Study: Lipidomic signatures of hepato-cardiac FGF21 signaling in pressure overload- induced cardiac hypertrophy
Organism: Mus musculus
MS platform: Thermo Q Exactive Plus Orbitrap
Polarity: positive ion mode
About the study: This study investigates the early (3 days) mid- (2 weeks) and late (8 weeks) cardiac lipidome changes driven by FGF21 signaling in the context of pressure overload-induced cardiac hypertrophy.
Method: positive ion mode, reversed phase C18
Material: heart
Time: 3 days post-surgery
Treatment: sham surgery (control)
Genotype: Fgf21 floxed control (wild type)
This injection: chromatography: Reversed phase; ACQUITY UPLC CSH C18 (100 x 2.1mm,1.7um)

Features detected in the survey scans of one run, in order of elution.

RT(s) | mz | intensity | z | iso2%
7 | 195.123 | 1.6e5 | - | -
14 | 195.123 | 1.7e5 | - | -
25 | 195.123 | 1.5e5 | - | -
31 | 239.225 | 1.8e6 | - | -
32 | 302.195 | 1.2e6 | - | -
34 | 187.144 | 1.5e6 | - | -
34 | 222.148 | 1.2e6 | - | -
34 | 160.133 | 1.1e6 | - | -
34 | 327.201 | 1.1e6 | - | -
34 | 158.154 | 8.7e5 | - | -
34 | 328.196 | 7.3e5 | - | -
34 | 372.222 | 5.6e5 | - | -
34 | 232.154 | 5.4e5 | - | -
34 | 152.070 | 4.8e5 | - | -
34 | 284.170 | 4.6e5 | - | -
34 | 238.143 | 4.2e5 | - | -
34 | 284.206 | 3.7e5 | - | -
34 | 258.169 | 3.5e5 | - | -
34 | 274.201 | 2.9e5 | - | -
34 | 170.117 | 2.6e5 | - | -
34 | 246.169 | 2.5e5 | - | -
34 | 432.260 | 2.1e5 | - | -
34 | 164.107 | 2.0e5 | - | -
34 | 180.102 | 1.9e5 | - | -
34 | 198.149 | 1.8e5 | - | -
34 | 192.138 | 1.5e5 | - | -
34 | 328.211 | 1.4e5 | - | -
36 | 309.226 | 1.9e6 | - | -
36 | 189.097 | 1.7e6 | - | -
36 | 171.067 | 1.4e6 | - | -
36 | 376.268 | 1.3e6 | - | -
36 | 152.036 | 1.2e6 | - | -
36 | 182.190 | 1.1e6 | - | -
36 | 330.227 | 7.0e5 | - | -
36 | 188.077 | 6.7e5 | - | -
36 | 332.243 | 6.5e5 | - | -
36 | 169.046 | 5.8e5 | - | -
36 | 286.237 | 5.5e5 | - | -
36 | 180.138 | 5.5e5 | - | -
36 | 223.989 | 4.1e5 | - | -
36 | 302.232 | 3.5e5 | - | -
36 | 300.216 | 3.5e5 | - | -
36 | 174.160 | 3.2e5 | - | -
36 | 344.242 | 2.7e5 | - | -
36 | 211.133 | 2.5e5 | - | -
36 | 356.243 | 2.2e5 | - | -
36 | 212.164 | 2.1e5 | - | -
36 | 162.128 | 1.8e5 | - | -
36 | 196.133 | 1.8e5 | - | -
36 | 193.122 | 1.7e5 | - | -
36 | 167.107 | 1.6e5 | - | -
36 | 183.101 | 1.5e5 | - | -
36 | 166.123 | 1.5e5 | - | -
36 | 300.180 | 1.5e5 | - | -
36 | 239.128 | 1.4e5 | - | -
36 | 342.227 | 1.3e5 | - | -
36 | 181.122 | 1.2e5 | - | -
36 | 267.159 | 1.1e5 | - | -
38 | 284.046 | 1.5e6 | - | -
38 | 298.201 | 1.4e6 | - | -
38 | 367.268 | 1.1e6 | - | -
38 | 358.258 | 9.5e5 | - | -
38 | 226.180 | 3.7e5 | - | -
38 | 540.697 | 2.8e5 | - | -
38 | 214.180 | 2.7e5 | - | -
38 | 360.289 | 2.2e5 | - | -
38 | 338.253 | 2.2e5 | - | -
38 | 382.258 | 2.2e5 | - | -
38 | 156.149 | 2.1e5 | - | -
38 | 227.164 | 1.9e5 | - | -
38 | 370.258 | 1.9e5 | - | -
38 | 372.274 | 1.8e5 | - | -
38 | 300.253 | 1.3e5 | - | -
38 | 464.299 | 1.2e5 | - | -
38 | 346.258 | 1.2e5 | - | -
38 | 318.227 | 1.1e5 | - | -
38 | 239.164 | 1.1e5 | - | -
38 | 237.148 | 9.8e4 | - | -
40 | 384.274 | 1.8e6 | - | -
40 | 389.254 | 1.7e6 | - | -
40 | 360.274 | 1.3e6 | - | -
40 | 517.356 | 1.1e6 | - | -
40 | 195.138 | 2.7e5 | - | -
40 | 304.211 | 2.2e5 | - | -
40 | 255.159 | 1.6e5 | - | -
40 | 253.179 | 1.5e5 | - | -
40 | 376.284 | 1.3e5 | - | -
40 | 423.954 | 1.2e5 | - | -
40 | 227.206 | 1.2e5 | - | -
40 | 328.284 | 8.9e4 | - | -
40 | 235.169 | 8.5e4 | - | -
40 | 430.316 | 7.5e4 | - | -
42 | 362.268 | 1.0e6 | - | -
42 | 495.342 | 7.6e5 | - | -
42 | 616.463 | 6.5e5 | - | -
42 | 392.279 | 3.9e5 | - | -
42 | 330.263 | 3.9e5 | - | -
42 | 362.305 | 2.8e5 | - | -
42 | 329.005 | 2.5e5 | - | -
42 | 314.196 | 2.4e5 | - | -
42 | 327.008 | 2.4e5 | - | -
42 | 374.289 | 1.4e5 | - | -
42 | 314.268 | 1.2e5 | - | -
42 | 378.300 | 1.1e5 | - | -
42 | 267.195 | 8.5e4 | - | -
44 | 356.279 | 4.7e5 | - | -
44 | 703.455 | 4.5e5 | - | -
44 | 432.235 | 4.2e5 | - | -
44 | 476.319 | 2.3e5 | - | -
44 | 362.289 | 2.2e5 | - | -
44 | 634.421 | 1.8e5 | 3 | -
44 | 344.294 | 1.5e5 | - | -
44 | 424.956 | 1.1e5 | - | -
46 | 483.646 | 1.9e6 | 3 | -
46 | 438.321 | 1.7e6 | - | -
46 | 348.325 | 1.0e6 | 1 | -
46 | 209.153 | 3.0e5 | - | -
46 | 474.287 | 2.8e5 | - | -
46 | 270.315 | 2.1e5 | - | -
46 | 283.190 | 1.0e5 | - | -
46 | 396.331 | 1.0e5 | - | -
46 | 376.305 | 9.3e4 | - | -
46 | 269.211 | 9.2e4 | - | -
46 | 446.311 | 8.4e4 | - | -
46 | 213.215 | 7.5e4 | - | -
48 | 214.253 | 4.4e5 | - | -
48 | 244.263 | 4.3e5 | - | -
48 | 400.269 | 2.6e5 | - | -
48 | 295.226 | 1.7e5 | - | -
48 | 297.242 | 1.2e5 | - | -
50 | 408.346 | 1.2e6 | - | -
50 | 358.295 | 1.1e6 | - | -
50 | 321.242 | 8.5e5 | - | -
50 | 420.310 | 7.8e5 | 1 | -
50 | 382.295 | 3.7e5 | - | -
50 | 230.247 | 3.1e5 | - | -
50 | 366.300 | 2.8e5 | - | -
50 | 294.242 | 2.3e5 | - | -
50 | 406.331 | 2.1e5 | - | -
50 | 272.258 | 1.5e5 | - | -
50 | 394.331 | 1.2e5 | - | -
50 | 380.315 | 1.2e5 | - | -
50 | 364.284 | 1.1e5 | - | -
50 | 368.315 | 8.0e4 | - | -
52 | 578.039 | 1.3e6 | 3 | -
52 | 866.555 | 8.2e5 | 2 | -
52 | 163.075 | 7.2e5 | - | -
52 | 388.212 | 5.4e5 | - | -
52 | 319.226 | 3.8e5 | - | -
52 | 402.320 | 2.4e5 | - | -
52 | 277.179 | 1.8e5 | - | -
52 | 748.541 | 1.5e5 | - | -
52 | 318.315 | 9.3e4 | - | -
52 | 242.259 | 7.9e4 | - | -
52 | 452.336 | 7.4e4 | - | -
55 | 384.310 | 8.2e5 | - | -
55 | 436.305 | 4.8e5 | - | -
55 | 280.263 | 4.0e5 | - | -
55 | 327.252 | 3.6e5 | - | -
55 | 404.336 | 2.2e5 | - | -
55 | 660.488 | 2.1e5 | - | -
55 | 704.515 | 1.5e5 | - | -
55 | 496.420 | 7.7e4 | - | -
57 | 374.340 | 1.2e6 | 1 | -
57 | 510.282 | 1.2e6 | 1 | -
57 | 532.383 | 1.1e6 | - | -
57 | 390.321 | 5.9e5 | - | -
57 | 468.308 | 5.8e5 | - | -
57 | 300.325 | 5.6e5 | - | -
57 | 296.258 | 4.8e5 | - | -
57 | 484.383 | 4.3e5 | - | -
57 | 364.320 | 4.2e5 | - | -
57 | 328.299 | 3.8e5 | - | -
57 | 528.410 | 3.7e5 | - | -
57 | 376.356 | 3.3e5 | - | -
57 | 298.273 | 3.2e5 | - | -
57 | 572.436 | 3.1e5 | - | -
57 | 406.279 | 2.4e5 | - | -
57 | 428.336 | 2.3e5 | - | -
57 | 410.326 | 2.2e5 | - | -
57 | 341.315 | 1.9e5 | - | -
57 | 388.320 | 1.3e5 | - | -
57 | 420.295 | 9.1e4 | - | -
57 | 301.216 | 7.4e4 | - | -
59 | 355.283 | 1.8e6 | 1 | -
59 | 279.158 | 1.6e6 | - | -
59 | 425.773 | 1.3e6 | - | -
59 | 432.367 | 8.1e5 | - | -
59 | 395.276 | 7.5e5 | - | -
59 | 440.357 | 6.5e5 | - | -
59 | 417.332 | 6.4e5 | - | -
59 | 205.086 | 5.2e5 | - | -
59 | 444.331 | 4.8e5 | - | -
59 | 357.299 | 3.0e5 | - | -
59 | 200.200 | 2.6e5 | - | -
59 | 460.399 | 1.6e5 | - | -
59 | 446.383 | 1.5e5 | - | -
59 | 316.320 | 1.1e5 | - | -
59 | 346.346 | 8.9e4 | - | -
59 | 201.196 | 7.9e4 | - | -
